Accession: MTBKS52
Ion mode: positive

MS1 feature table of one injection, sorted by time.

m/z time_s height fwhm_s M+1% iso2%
143.966 581 2.2e1 12 - -
111.985 581 1.8e1 4 - -
112.522 581 1.1e1 10 - -
145.937 582 9.4e0 6 - -
114.967 584 8.1e0 6 - -
128.959 585 3.6e1 18 - -
243.896 585 9.1e0 5 - -
184.994 585 1.5e1 2 - -
169.986 585 1.3e1 7 - -
182.988 586 3.1e1 12 - -
102.097 586 1.6e1 8 - -
139.965 586 8.6e0 4 - -
275.210 587 1.5e1 3 - -
100.016 587 8.1e0 3 - -
183.085 588 3.1e1 11 - -
111.526 589 1.8e1 6 - -
113.021 589 1.1e1 5 - -
144.989 589 8.5e0 3 - -
112.020 590 5.6e1 54 - -
130.970 590 2.7e1 8 - -
201.015 590 2.3e1 5 13 -
112.959 590 1.3e1 7 - -
185.990 592 9.1e0 3 - -
139.995 593 2.9e1 9 - -
115.967 593 2.1e1 13 - -
112.523 593 1.5e1 2 - -
185.993 595 1.3e1 4 - -
110.022 596 3.2e1 43 - -
446.262 596 2.7e1 4 - -
165.994 596 9.1e0 8 - -
460.276 597 3.0e1 5 - -
142.962 598 9.1e0 3 - -
119.092 599 8.1e0 7 - -
155.004 599 2.9e1 6 - -
446.269 600 1.9e1 3 - -
169.981 600 9.1e0 4 - -
128.955 601 3.1e1 6 - -
111.523 601 1.9e1 8 - -
130.971 602 2.4e1 9 - -
115.971 602 1.7e1 4 - -
112.523 602 1.1e1 9 - -
184.989 603 1.4e1 7 - -
460.279 604 1.8e1 5 - -
102.097 604 2.3e1 14 - -
303.894 604 1.2e1 7 - -
159.974 605 1.1e1 3 - -
171.998 606 8.1e0 3 - -
337.247 607 3.7e1 8 - -
191.190 607 1.8e1 3 - -
111.987 607 1.7e1 5 - -
516.306 608 9.1e0 4 - -
660.378 608 4.5e1 13 - -
135.125 608 1.6e1 3 - -
460.267 609 3.1e1 6 - -
184.990 609 1.5e1 5 - -
728.311 609 1.0e1 5 - -
732.312 609 2.1e1 9 - -
360.323 610 3.6e1 8 - -
705.348 610 3.3e1 3 - -
139.993 610 2.5e1 3 - -
191.182 610 1.7e1 4 - -
241.895 610 1.3e1 4 - -
346.307 610 5.4e1 13 - -
366.657 610 1.8e1 7 - -
779.302 610 1.2e1 5 - -
115.968 611 1.2e1 3 - -
165.997 611 9.1e0 6 - -
368.159 611 4.4e1 6 - -
135.118 611 2.0e1 4 - -
112.966 611 1.3e1 8 - -
677.380 612 5.0e1 7 - -
568.239 612 1.3e1 6 - -
155.001 612 2.9e1 15 - -
182.989 612 2.9e1 10 - -
571.254 612 2.0e1 8 - -
499.313 612 1.0e1 3 - -
1032.520 612 9.1e0 5 - -
111.524 613 2.1e1 6 - -
243.221 613 1.8e1 4 - -
404.341 613 1.6e1 6 - -
704.849 613 1.3e1 4 - -
102.093 613 2.0e1 4 - -
361.319 613 1.1e1 5 - -
429.206 613 8.1e0 4 - -
498.324 614 4.1e1 13 - -
367.659 614 3.5e1 8 - -
113.016 614 9.1e0 5 - -
143.964 614 1.8e1 9 - -
336.273 614 1.7e1 6 - -
368.655 614 1.6e1 7 - -
365.665 614 8.3e0 4 - -
460.279 615 3.0e1 5 - -
100.509 615 2.0e1 4 - -
381.271 615 1.7e1 4 - -
100.513 615 2.5e1 48 - -
130.973 616 3.0e1 9 - -
138.985 616 9.1e0 5 - -
474.256 616 9.1e0 3 - -
201.015 617 2.4e1 5 - -
297.255 617 8.2e0 4 - -
366.650 617 1.3e1 3 - -
102.097 618 1.5e1 9 - -
184.994 618 1.9e1 11 - -
381.277 619 1.6e1 4 - -
135.119 620 1.6e1 6 - -
111.988 621 1.5e1 4 - -
142.968 621 8.2e0 3 - -
213.157 621 8.3e0 6 - -
158.966 622 4.1e1 11 - -
113.019 622 1.7e1 7 - -
112.521 622 1.2e1 5 - -
128.957 622 4.1e1 5 - -
492.278 622 4.1e1 10 - -
111.524 622 2.6e1 8 - -
191.185 623 1.2e1 3 - -
243.888 623 9.1e0 3 - -
184.087 623 9.1e0 4 - -
185.997 624 1.4e1 3 - -
141.003 624 1.4e1 4 - -
100.511 624 2.6e1 7 15 -
111.985 624 1.5e1 4 - -
493.279 624 1.2e1 5 - -
732.295 625 3.4e1 4 - -
705.853 625 3.1e1 5 - -
390.333 625 2.5e1 4 - -
309.213 625 1.7e1 4 - -
404.343 625 1.4e1 7 - -
704.340 625 2.9e1 3 - -
569.245 625 2.5e1 5 - -
184.990 625 1.9e1 6 - -
130.971 625 1.8e1 7 - -
515.330 626 4.3e1 9 - -
368.158 626 4.2e1 6 39 -
186.959 626 1.9e1 7 - -
633.295 626 1.0e1 3 - -
733.308 626 2.7e1 5 - -
575.268 626 8.6e0 3 - -
158.969 627 4.3e1 7 - -
478.293 627 1.1e1 6 - -
346.303 627 3.1e1 4 - -
366.661 627 1.9e1 8 - -
185.985 627 9.5e0 7 - -
704.840 628 2.8e1 9 - -
596.300 628 1.2e1 7 - -
813.232 628 1.1e1 3 - -
779.292 628 1.1e1 5 - -
705.348 628 5.2e1 7 - -
368.154 628 4.4e1 8 59 -
704.828 628 2.3e1 4 - -
139.996 628 2.3e1 12 - -
102.096 628 1.8e1 7 - -
728.292 628 1.4e1 4 - -
366.154 629 4.6e1 8 58 -
577.278 629 2.5e1 5 - -
365.658 629 1.1e1 6 - -
128.956 629 2.4e1 5 - -
677.384 630 4.5e1 6 - -
243.223 630 2.5e1 4 - -
111.521 630 1.8e1 11 - -
130.974 630 1.5e1 4 - -
678.370 630 1.4e1 4 - -
571.253 630 1.4e1 4 - -
368.159 631 3.6e1 5 - -
368.651 631 2.4e1 5 - -
706.844 631 2.0e1 10 - -
569.247 631 1.8e1 7 - -
286.122 631 1.8e1 4 - -
479.308 631 1.0e1 8 - -
705.337 631 5.4e1 6 - -
593.265 631 9.1e0 3 - -
309.219 632 1.5e1 4 - -
779.311 632 1.5e1 5 - -
390.335 633 1.0e1 5 - -
186.961 633 1.9e1 8 - -
100.513 634 2.7e1 13 - -
140.995 634 1.6e1 4 - -
139.992 635 2.8e1 7 - -
111.525 635 1.7e1 3 - -
241.898 635 1.6e1 4 - -
128.954 635 2.7e1 6 - -
368.659 635 1.1e1 5 - -
102.099 636 1.9e1 8 - -
452.254 636 3.0e1 5 - -
130.971 636 2.3e1 19 - -
128.957 637 3.2e1 24 - -
733.320 637 1.8e1 5 - -
354.285 638 5.2e1 5 - -
110.022 638 3.3e1 62 - -
182.993 638 2.7e1 6 - -
492.287 638 5.7e1 12 - -
540.309 638 1.5e1 4 - -
520.723 638 1.0e1 3 - -
184.994 639 1.7e1 10 - -
480.322 640 9.1e0 5 - -
139.996 640 2.6e1 4 - -
102.094 640 1.6e1 10 - -
158.969 641 4.5e1 31 - -
158.008 641 9.1e0 4 - -
182.989 642 2.8e1 11 - -
677.386 642 1.4e1 6 - -
113.970 643 5.2e1 33 - -
139.992 643 2.9e1 5 - -
731.308 644 4.3e1 6 - -
695.411 644 4.1e1 5 - -
241.888 644 1.6e1 7 - -
366.157 645 1.6e1 10 - -
201.022 645 1.9e1 5 - -
336.276 645 1.3e1 8 - -
101.012 645 8.1e0 4 - -
115.972 646 1.9e1 9 - -
478.290 646 1.3e1 5 - -
1016.565 646 8.1e0 4 - -
113.017 646 1.1e1 2 - -
700.367 647 3.7e1 7 - -
367.162 647 3.6e1 2 - -
595.301 647 3.2e1 8 44 -
139.988 647 3.2e1 3 - -
184.990 647 2.3e1 8 - -
515.333 648 2.3e1 4 - -
113.020 648 1.2e1 4 - -
141.001 649 2.0e1 12 - -
142.991 649 9.1e0 3 - -
159.973 650 9.1e0 5 - -
113.969 651 5.3e1 49 - -
139.994 651 2.8e1 3 - -
112.523 651 1.2e1 8 - -
201.012 651 2.3e1 6 - -
102.094 651 1.2e1 3 - -
330.139 651 1.1e1 5 - -
477.293 652 4.7e1 5 - -
115.968 652 2.6e1 4 - -
111.524 652 2.3e1 11 - -
145.962 652 1.5e1 4 - -
182.986 653 2.5e1 4 - -
130.974 653 1.8e1 4 - -
112.519 653 1.6e1 5 - -
492.286 654 1.8e1 6 - -
527.248 654 4.4e1 4 - -
111.990 655 1.2e1 4 - -
185.990 655 1.1e1 5 - -
521.302 656 1.1e1 4 - -
241.901 656 1.3e1 4 - -
112.523 657 1.2e1 6 - -
302.984 657 9.5e0 6 - -
142.966 657 9.1e0 9 - -
559.183 657 2.7e1 8 - -
527.253 658 4.9e1 9 27 -
494.331 658 1.9e1 6 - -
520.279 659 3.0e1 3 - -
101.076 659 9.8e0 17 - -
155.006 659 2.9e1 11 - -
494.342 660 2.0e1 6 - -
469.250 660 3.8e1 6 - -
141.004 661 8.1e0 4 - -
558.179 661 3.3e1 10 - -
143.967 661 2.2e1 15 - -
241.895 661 1.7e1 5 - -
139.995 663 3.2e1 7 - -
117.961 663 1.0e1 4 - -
506.270 663 3.2e1 9 - -
982.561 663 1.9e1 6 - -
338.285 663 1.8e1 5 - -
145.966 664 8.8e0 4 - -
532.226 664 8.1e0 3 - -
392.191 664 1.0e1 4 - -
278.234 665 4.0e1 3 - -
186.971 665 2.6e1 4 - -
619.269 667 2.6e1 9 - -
102.095 667 1.4e1 12 - -
291.207 667 1.3e1 4 - -
412.220 667 4.3e1 4 - -
469.241 667 2.5e1 3 - -
113.018 668 1.3e1 4 - -
635.212 668 5.6e1 10 - -
110.525 668 1.0e1 5 - -
412.224 669 2.8e1 11 - -
601.278 669 2.1e1 8 - -
453.255 669 1.5e1 4 - -
596.323 669 2.9e1 13 - -
240.108 670 2.3e1 6 - -
184.079 670 1.2e1 8 - -
138.985 670 1.1e1 5 - -
115.967 670 1.5e1 5 - -
527.250 671 2.8e1 4 - -
155.003 671 2.4e1 6 - -
560.386 671 2.8e1 3 - -
634.210 672 1.7e1 3 - -
494.321 672 1.6e1 5 - -
511.272 672 1.2e1 6 - -
101.072 672 1.2e1 6 - -
635.221 674 4.8e1 4 - -
182.986 674 2.3e1 3 - -
1025.610 674 1.1e1 7 - -
262.227 674 9.1e0 3 - -
158.967 674 3.7e1 9 - -
637.211 675 2.6e1 13 - -
559.186 676 3.4e1 4 - -
560.193 676 3.1e1 6 - -
482.330 676 3.0e1 4 - -
288.652 676 1.1e1 3 - -
702.409 676 1.1e1 5 - -
1051.627 676 8.1e0 3 - -
497.325 677 5.5e1 10 - -
538.307 677 3.2e1 4 - -
532.365 677 2.9e1 4 - -
536.248 677 1.1e1 3 - -
1063.439 677 9.0e0 4 - -
247.063 677 8.2e0 7 - -
128.961 677 1.8e1 3 - -
560.394 678 4.9e1 11 - -
111.525 678 2.7e1 30 - -
112.523 678 2.0e1 17 - -
231.220 678 8.1e0 5 - -
546.374 678 5.4e1 7 - -
158.969 678 3.8e1 25 - -
482.347 678 2.9e1 3 - -
632.196 678 2.4e1 4 - -
983.539 678 2.3e1 7 - -
578.201 678 9.1e0 5 - -
293.226 679 1.4e1 7 - -
984.575 679 2.8e1 10 - -
1013.532 679 1.8e1 5 - -
529.263 680 2.9e1 4 - -
113.021 680 1.3e1 10 - -
275.207 680 1.7e1 4 - -
489.269 681 4.3e1 3 - -
581.298 681 2.3e1 11 - -
544.276 681 8.1e0 5 - -
460.294 682 4.3e1 3 - -
128.956 682 1.6e1 4 - -
955.572 682 1.6e1 3 - -
632.208 682 2.8e1 9 - -
500.277 682 1.5e1 5 - -
997.628 683 2.4e1 7 - -
636.228 683 2.1e1 5 - -
674.212 683 8.1e0 5 - -
542.328 684 4.4e1 6 - -
128.953 684 1.8e1 6 - -
526.307 684 9.1e0 4 - -
633.209 685 5.6e1 8 - -
635.212 685 4.9e1 9 - -
287.638 685 3.5e1 10 - -
102.094 685 1.0e1 5 - -
336.275 685 5.8e1 6 - -
110.023 685 3.1e1 29 - -
470.242 685 2.5e1 6 - -
546.802 685 1.9e1 3 - -
508.280 685 1.9e1 7 - -
130.974 685 1.2e1 5 - -
113.023 685 1.1e1 6 - -
501.289 685 1.0e1 7 - -
165.994 685 8.1e0 5 - -
619.263 686 3.2e1 3 - -
288.641 686 2.4e1 9 - -
638.216 686 1.2e1 4 - -
547.792 686 1.0e1 9 - -
460.294 686 2.4e1 6 - -
275.213 686 1.8e1 5 - -
521.997 686 1.3e1 3 - -
278.625 686 1.1e1 9 - -
412.217 687 4.4e1 6 - -
453.252 687 2.3e1 6 - -
102.096 687 1.5e1 5 - -
568.248 687 3.3e1 8 - -
540.763 687 1.1e1 3 - -
524.793 687 8.2e0 5 - -
1051.615 688 2.7e1 4 - -
261.227 688 5.7e1 12 - -
515.348 688 1.3e1 6 - -
523.758 688 1.2e1 5 - -
338.293 690 3.6e1 6 - -
334.251 691 2.6e1 9 - -
229.055 691 1.6e1 8 - -
140.998 691 1.6e1 3 - -
286.127 691 9.1e0 6 - -
530.278 691 8.4e0 3 - -
497.316 691 5.0e1 7 - -
309.217 691 1.8e1 5 - -
635.210 692 2.2e1 4 64 -
561.398 692 1.8e1 4 - -
115.968 692 1.5e1 8 - -
581.295 692 1.2e1 7 - -
470.245 692 1.9e1 8 - -
145.958 693 1.3e1 5 - -
528.250 693 8.3e0 6 - -
598.324 693 2.5e1 9 - -
259.215 693 2.0e1 6 - -
128.959 693 2.0e1 5 - -
117.964 693 8.1e0 9 - -
406.191 693 8.1e0 5 - -
527.253 694 2.8e1 7 - -
243.207 694 1.5e1 4 - -
560.207 694 1.5e1 4 - -
488.259 694 4.1e1 6 - -
338.292 694 3.4e1 5 - -
182.987 694 3.0e1 4 - -
571.260 694 1.7e1 7 - -
636.232 694 1.1e1 5 - -
101.078 695 1.1e1 8 - -
559.196 696 2.1e1 8 - -
